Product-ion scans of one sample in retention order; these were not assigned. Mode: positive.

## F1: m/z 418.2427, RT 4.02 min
Intense, 25-100%:
99.0436, 123.0417, 123.0803, 123.1169, 155.8279, 166.9951, 247.0245, 345.1844, 359.1989, 401.2701

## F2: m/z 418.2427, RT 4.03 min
Faint, 0-5%:
99.0935, 255.2610, 265.0417, 271.1706, 279.2985, 345.2646
Moderate, 5-25%:
123.0563, 127.1130, 149.0231, 195.1257, 275.1443, 299.2506, 305.1860, 317.2955, 319.2318, 331.2676, 342.2615, 357.4084, 359.1960, 361.2689, 363.3253, 373.3357, 375.2920, 377.3206, 383.2568, 384.1861
Intense, 25-100%:
401.2899, 402.2790

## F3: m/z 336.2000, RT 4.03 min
Intense, 25-100%:
97.0643, 97.0725, 101.0597, 112.0839, 115.0757, 123.0806, 129.9160, 131.0701, 137.0963, 137.9874, 138.0918, 164.1069, 174.9592, 179.8047, 204.1378, 300.1976, 318.1775, 318.2072, 318.2491

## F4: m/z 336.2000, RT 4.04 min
Faint, 0-5%:
111.1429, 178.1531, 291.3600
Moderate, 5-25%:
97.0668, 99.0962, 101.1379, 113.1321, 115.1401, 121.1468, 123.1506, 137.1362, 138.1784, 179.1153, 204.1419, 206.1764, 218.2024, 222.0554, 248.1577, 274.2657, 276.2237, 278.1551, 285.1291, 290.3287, 292.3139, 300.3201, 301.2121
Intense, 25-100%:
318.2251, 319.1468

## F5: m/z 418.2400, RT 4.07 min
Faint, 0-5%:
111.1143, 115.1488, 125.1185, 127.1617, 137.1068, 139.1405, 151.1858, 153.1061, 155.0538, 169.0226, 181.0519, 288.2439, 343.2984, 367.3199, 382.1110, 399.4012
Moderate, 5-25%:
99.0090, 113.1257, 123.1480, 157.0498, 341.1857, 355.2470, 358.2906, 373.3742, 400.4104
Intense, 25-100%:
383.2653, 401.2323

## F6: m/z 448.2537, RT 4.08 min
Moderate, 5-25%:
97.1191, 99.0594, 113.0478, 115.0686, 123.1363, 125.0694, 131.0432, 137.1228, 141.0396, 143.1563, 157.0899, 165.0040, 171.0758, 181.1901, 187.2306, 204.1773, 243.1777, 301.1384, 371.2051, 381.2804, 388.4433, 397.3063, 403.3186, 429.4101
Intense, 25-100%:
169.1536, 318.1945, 413.1145, 431.3009

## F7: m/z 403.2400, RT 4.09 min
Faint, 0-5%:
183.1656, 305.2409, 307.2703, 371.3271
Moderate, 5-25%:
123.1595, 197.1284, 210.8890, 255.1453, 271.1330, 273.1262, 283.2411, 291.1829, 326.2251, 331.0217, 341.2975, 343.3098, 345.3752, 347.2653, 357.3478, 358.2533, 359.3206, 361.2448, 367.2512, 368.3184, 375.3956
Intense, 25-100%:
329.1723, 385.1942, 386.2214

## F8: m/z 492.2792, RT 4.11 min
Moderate, 5-25%:
99.0115, 111.0379, 113.0632, 115.1308, 131.0995, 139.0895, 141.1403, 155.0565, 156.9773, 169.0417, 171.1626, 319.2595, 415.2202, 417.3373, 425.3116, 429.1834, 433.3320, 441.3642, 447.2747, 448.3279, 456.7283
Intense, 25-100%:
123.0348, 362.2757, 432.1389, 457.4025, 473.3884, 474.3111, 475.1989

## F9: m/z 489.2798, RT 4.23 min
Faint, 0-5%:
329.2566, 373.3298
Moderate, 5-25%:
123.0000, 229.1772, 242.9773, 255.0052, 283.1182, 285.1488, 317.6838, 357.3257, 359.3910, 369.2620, 389.2129, 391.1316, 401.3174, 412.4202, 415.3311, 429.1912, 431.2387, 433.5019, 443.2537, 445.3978, 453.4327, 454.3466, 470.5202
Intense, 25-100%:
471.3786, 472.2887, 480.8316

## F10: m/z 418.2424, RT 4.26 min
Faint, 0-5%:
141.1551, 157.1086, 207.0290, 213.1319, 277.1797, 291.1609, 321.2913, 331.1814, 342.3388, 357.2926
Moderate, 5-25%:
99.0717, 123.1312, 139.1852, 151.1833, 233.1391, 275.2490, 299.0357, 305.1783, 319.1866, 345.2384, 359.1479, 361.2179, 373.2569, 375.3336, 383.3739, 384.2440
Intense, 25-100%:
401.2118, 402.1964

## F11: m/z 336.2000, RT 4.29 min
Intense, 25-100%:
97.0647, 101.0593, 107.0165, 119.9007, 123.0801, 126.9054, 131.0705, 133.1383, 168.9464, 178.1183, 187.9185, 196.8017, 204.1366, 209.1425, 248.0594, 280.8809, 289.0608, 318.2091, 318.2411

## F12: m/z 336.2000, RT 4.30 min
Faint, 0-5%:
95.1251, 131.0760, 159.1494, 164.1383, 178.1425, 205.1844, 206.1613, 262.2500, 274.2611
Moderate, 5-25%:
97.1314, 101.0492, 109.1133, 113.0854, 115.1081, 123.0895, 157.1204, 222.2143, 248.2933, 276.2138, 278.1905, 285.0202, 290.2173, 292.1620, 294.1824, 300.3179, 301.1909
Intense, 25-100%:
318.2293, 319.2654

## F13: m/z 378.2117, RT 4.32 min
Moderate, 5-25%:
93.1008, 109.1245, 123.1182, 137.1469, 139.1549, 142.1383, 155.1690, 159.1957, 231.1348, 287.2217, 290.2047, 304.9820, 320.3101, 333.2254, 342.1593, 369.4193
Intense, 25-100%:
99.1075, 101.1073, 111.0842, 113.0762, 115.0725, 140.9714, 157.0658, 248.2161, 343.2219, 360.2623, 361.1559, 378.2138

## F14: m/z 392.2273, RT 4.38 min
Moderate, 5-25%:
97.0335, 101.0081, 109.1156, 115.0957, 123.0891, 125.0374, 127.1591, 131.0312, 141.0823, 149.0699, 153.0800, 169.1295, 171.0199, 262.1722, 280.2291, 315.2036, 329.0955, 332.2777, 341.1789, 346.2325, 356.3631, 373.2607
Intense, 25-100%:
99.0072, 113.0279, 157.0364, 357.1485, 374.2636, 375.1641

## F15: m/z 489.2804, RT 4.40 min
Faint, 0-5%:
391.0275, 403.1694, 411.1884, 413.2968
Moderate, 5-25%:
123.0869, 255.1322, 269.2894, 283.1055, 299.2040, 327.1621, 359.1375, 369.3448, 389.2361, 401.2557, 412.3327, 415.3481, 427.3389, 429.1769, 431.3228, 443.3681, 445.2779, 453.3420, 454.2000, 461.2758, 470.5374
Intense, 25-100%:
471.3114, 472.2384, 480.7502

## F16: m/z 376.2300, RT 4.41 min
Faint, 0-5%:
101.0868, 125.0248, 127.1317, 171.1971, 215.1470, 301.1836, 316.1975, 317.1564, 325.2317, 340.0143, 357.3332
Moderate, 5-25%:
97.0835, 109.1227, 111.0523, 113.0616, 115.1076, 141.1501, 169.0458, 246.1797, 299.1139, 331.1925
Intense, 25-100%:
99.0462, 157.0625, 341.1832, 358.3550, 359.1885

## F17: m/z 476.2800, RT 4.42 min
Faint, 0-5%:
99.0991, 111.0754, 137.1489, 169.1816, 171.0777, 181.2122, 215.1446, 329.2809, 385.2475, 409.3545, 413.1432, 416.3142, 440.1816
Moderate, 5-25%:
113.0137, 123.0531, 157.0785, 346.1831, 399.2990, 401.2488, 425.2341, 441.2093, 457.2953, 458.3999
Intense, 25-100%:
459.2772

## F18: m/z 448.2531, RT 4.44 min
Moderate, 5-25%:
97.0614, 99.0348, 109.1182, 111.1278, 113.1355, 115.0289, 123.0429, 125.0380, 127.1184, 137.1074, 141.1217, 157.0721, 165.2066, 169.0647, 171.1520, 187.1588, 204.1707, 243.1049, 357.2447, 371.2582, 381.2620, 385.3470, 397.2977, 403.2883, 430.4182
Intense, 25-100%:
318.1774, 413.1819, 431.2357

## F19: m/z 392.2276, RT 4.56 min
Moderate, 5-25%:
97.0825, 101.0528, 109.1481, 111.0584, 114.9649, 123.0566, 125.0697, 127.0680, 141.1319, 149.0601, 153.1247, 169.0407, 171.1329, 173.1582, 262.1579, 304.2641, 329.3813, 332.2461, 341.2330, 356.3818, 373.2798, 384.3203
Intense, 25-100%:
99.0582, 113.0169, 157.1168, 357.1848, 374.2501, 375.1578

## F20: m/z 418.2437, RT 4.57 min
Intense, 25-100%:
92.9941, 97.0639, 99.0437, 109.1003, 111.0772, 113.0601, 123.1188, 138.0692, 200.7686, 205.2173, 219.8661, 359.1811, 359.2616, 373.1156, 401.3047

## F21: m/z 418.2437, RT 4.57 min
Faint, 0-5%:
97.0798, 153.1880, 207.1810, 259.2255, 271.1141, 279.2010, 313.1566, 321.2203, 341.2579, 355.3095
Moderate, 5-25%:
123.0687, 127.0808, 151.1764, 275.2179, 319.2220, 331.3310, 342.1971, 345.1955, 359.1781, 361.2521, 363.2632, 373.2473, 375.1575, 377.3399, 383.4144, 384.1837
Intense, 25-100%:
401.2536, 402.1765

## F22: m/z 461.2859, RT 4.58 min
Faint, 0-5%:
305.1906, 361.3345, 384.3254, 410.4783, 419.3882, 442.3441
Moderate, 5-25%:
113.1311, 123.0581, 223.2101, 255.1053, 329.1072, 331.2547, 341.2892, 347.2752, 359.2122, 363.1938, 373.2649, 387.2637, 399.4587, 401.2798, 403.3976, 405.4560, 415.4212, 417.3130, 425.3926, 426.2615
Intense, 25-100%:
443.3275, 444.2766

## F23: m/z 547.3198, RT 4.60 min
Moderate, 5-25%:
123.1233, 285.1726, 317.1068, 325.0893, 357.1339, 359.2641, 362.2578, 391.4338, 427.3018, 429.4088, 443.3270, 449.1753, 457.1646, 459.4011, 470.4231, 471.3188, 473.3863, 485.4555, 487.3324, 489.3757, 501.4857, 503.4219, 511.4522, 512.4108, 515.3610
Intense, 25-100%:
417.2635, 529.3051, 530.3553

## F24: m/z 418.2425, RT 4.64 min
Faint, 0-5%:
95.1102, 111.0702, 115.1208, 169.0948, 195.1872, 288.2059, 343.2343, 358.3223, 367.2948, 373.2951, 399.1924
Moderate, 5-25%:
97.1160, 99.0617, 113.1210, 123.0798, 157.1263, 341.1771, 355.2240, 383.1978
Intense, 25-100%:
400.3419, 401.2262

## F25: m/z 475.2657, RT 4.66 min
Faint, 0-5%:
99.0583, 111.1066, 137.1585, 139.0875, 141.0857, 153.1235, 169.1715, 181.1737, 215.2096, 232.2178, 401.2473, 409.2923, 413.4055, 416.3593, 420.4034
Moderate, 5-25%:
113.0469, 123.0621, 157.1632, 346.2626, 399.3423, 425.3152, 441.2745, 457.4203
Intense, 25-100%:
459.2993

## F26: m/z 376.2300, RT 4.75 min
Faint, 0-5%:
95.1336, 109.1503, 125.1103, 137.1676, 141.1172, 165.1802, 171.2056, 183.1222, 246.1999, 301.1876, 313.1870, 316.2022, 325.2737, 330.3453, 331.2574, 340.2103
Moderate, 5-25%:
97.0790, 111.1166, 113.0748, 115.1366, 123.1494, 169.2049, 299.1939, 357.4090
Intense, 25-100%:
99.1071, 157.0542, 341.2097, 359.2236

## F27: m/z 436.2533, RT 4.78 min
Moderate, 5-25%:
97.0806, 101.0923, 111.1042, 113.0753, 123.0854, 125.1385, 139.1832, 141.1015, 215.1781, 248.2284, 306.1579, 322.1301, 347.3021, 348.2858, 373.4016, 375.4059, 376.2980, 377.3643, 378.4082, 390.3245, 391.3091, 400.4452
Intense, 25-100%:
99.0174, 157.1066, 401.2347, 417.4349, 418.3564, 419.2599

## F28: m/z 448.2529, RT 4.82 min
Moderate, 5-25%:
97.1242, 98.9695, 101.0772, 109.1313, 111.0570, 113.0732, 115.0309, 123.1146, 125.1567, 139.1558, 141.1264, 157.0797, 187.0671, 204.1690, 301.1832, 360.2983, 371.1748, 385.2666, 388.3441, 397.2534, 403.2703, 412.4376, 429.3589
Intense, 25-100%:
169.0447, 318.1895, 413.2649, 430.4645, 431.2188

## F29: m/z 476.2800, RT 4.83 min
Faint, 0-5%:
99.1189, 141.1424, 169.0119, 181.0911, 215.0939, 232.1476, 401.3929, 413.3703, 416.3385, 425.2697, 431.3769
Moderate, 5-25%:
113.0485, 123.0440, 157.0294, 346.2721, 399.1782, 441.3394, 457.3718
Intense, 25-100%:
459.3015

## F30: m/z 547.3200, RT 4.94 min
Faint, 0-5%:
123.1167, 319.3936, 333.2551, 347.0836, 361.2109, 391.1817, 433.2946, 470.1905, 485.3699, 501.3093
Moderate, 5-25%:
327.2373, 373.0091, 401.2586, 403.3485, 417.1649, 427.3029, 447.2727, 459.4127, 487.1697, 489.2429, 503.3673, 511.3235, 512.2576, 528.3655, 538.8387
Intense, 25-100%:
529.3629, 530.3002, 547.3262

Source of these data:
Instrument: LTQ Velos ETD
Sample: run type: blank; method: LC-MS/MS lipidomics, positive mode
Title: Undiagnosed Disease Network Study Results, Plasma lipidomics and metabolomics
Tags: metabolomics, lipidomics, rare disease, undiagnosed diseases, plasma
